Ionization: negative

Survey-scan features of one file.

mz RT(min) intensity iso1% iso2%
353.089 0.88 1.2e2 - -
165.038 0.88 1.2e2 - -
513.122 0.90 1.6e2 - -
107.993 0.90 6.3e1 - -
602.999 0.90 1.5e2 20 -
261.073 0.90 1.2e2 - -
478.144 0.90 7.2e1 - -
126.907 0.91 8.9e1 - -
565.046 0.92 7.7e2 19 -
316.740 0.92 2.4e2 - -
606.076 0.93 1.8e2 - -
535.036 0.93 7.7e1 - -
549.053 0.93 5.1e1 - -
439.078 0.94 2.0e3 - -
781.195 0.94 5.1e2 - -
440.087 0.94 2.8e2 - -
819.141 0.94 2.4e2 - -
1161.267 0.94 2.3e2 - -
718.148 0.95 4.9e3 26 16
764.140 0.95 1.0e3 29 -
753.081 0.95 1.0e3 26 25
601.131 0.95 6.4e2 - -
474.005 0.95 4.5e2 - -
404.109 0.95 3.1e2 - -
1061.276 0.95 2.8e2 - -
683.222 0.95 2.4e2 - -
1179.150 0.95 1.4e2 - -
426.027 0.95 8.4e1 - -
476.005 0.95 8.4e1 - -
945.139 0.95 7.3e1 - -
805.997 0.95 4.1e1 - -
880.204 0.96 2.3e3 32 19
799.067 0.96 1.9e3 27 27
424.024 0.96 1.4e3 - -
423.033 0.96 1.4e3 - -
926.192 0.96 6.6e2 40 -
845.059 0.96 4.6e2 - -
503.161 0.96 2.7e2 - -
519.992 0.96 1.4e2 - -
259.017 0.96 1.3e2 - -
1295.202 0.96 1.2e2 - -
209.067 0.96 1.2e2 - -
1004.219 0.96 8.6e1 - -
337.080 0.96 8.1e1 - -
1342.202 0.96 7.5e1 - -
929.198 0.96 7.4e1 - -
1040.159 0.96 6.8e1 - -
1168.089 0.96 4.5e1 - -
161.042 0.96 3.9e1 - -
791.035 0.96 1.6e3 26 32
837.024 0.96 1.2e3 29 39
341.106 0.96 9.4e2 21 -
436.043 0.96 2.4e2 - -
883.018 0.96 2.4e2 29 -
179.056 0.96 1.3e2 - -
1206.044 0.96 8.2e1 - -
643.171 0.96 7.1e1 - -
1016.137 0.96 7.0e1 50 -
1254.033 0.96 5.6e1 - -
540.055 0.97 1.3e2 - -
892.022 0.97 1.1e2 - -
1252.039 0.97 9.3e1 - -
526.925 0.97 4.7e1 - -
511.962 0.98 4.9e2 17 -
557.950 0.98 2.3e2 19 26
926.968 0.98 9.2e1 - -
548.015 0.98 6.3e1 - -
133.013 1.00 2.0e2 - -
115.003 1.00 1.3e2 - -
535.029 1.01 6.3e1 - -
566.052 1.02 1.1e2 - -
549.035 1.02 4.1e1 - -
926.955 1.02 7.2e1 - -
232.885 1.02 6.9e1 - -
491.985 1.03 5.7e1 - -
346.822 1.03 3.8e1 - -
379.040 1.08 7.2e1 - -
513.952 1.08 4.8e1 - -
926.964 1.08 4.3e1 - -
526.923 1.09 4.3e1 - -
557.945 1.09 3.9e1 - -
247.842 1.10 5.0e1 - -
248.852 1.11 4.7e1 - -
880.211 1.12 5.5e1 - -
504.169 1.12 4.5e1 35 -
503.161 1.14 1.9e2 - -
133.013 1.17 8.0e1 - -
520.946 1.29 7.5e1 - -
424.023 1.29 1.5e3 - -
423.032 1.29 1.4e3 - -
883.014 1.29 5.7e2 - -
358.027 1.29 3.8e2 - -
845.058 1.29 3.3e2 26 -
885.015 1.29 2.1e2 - -
426.022 1.29 1.1e2 13 -
557.951 1.29 8.5e1 - -
643.171 1.31 5.1e1 - -
565.051 1.32 7.7e1 - -
436.044 1.34 4.3e1 - -
359.999 1.35 9.7e1 - -
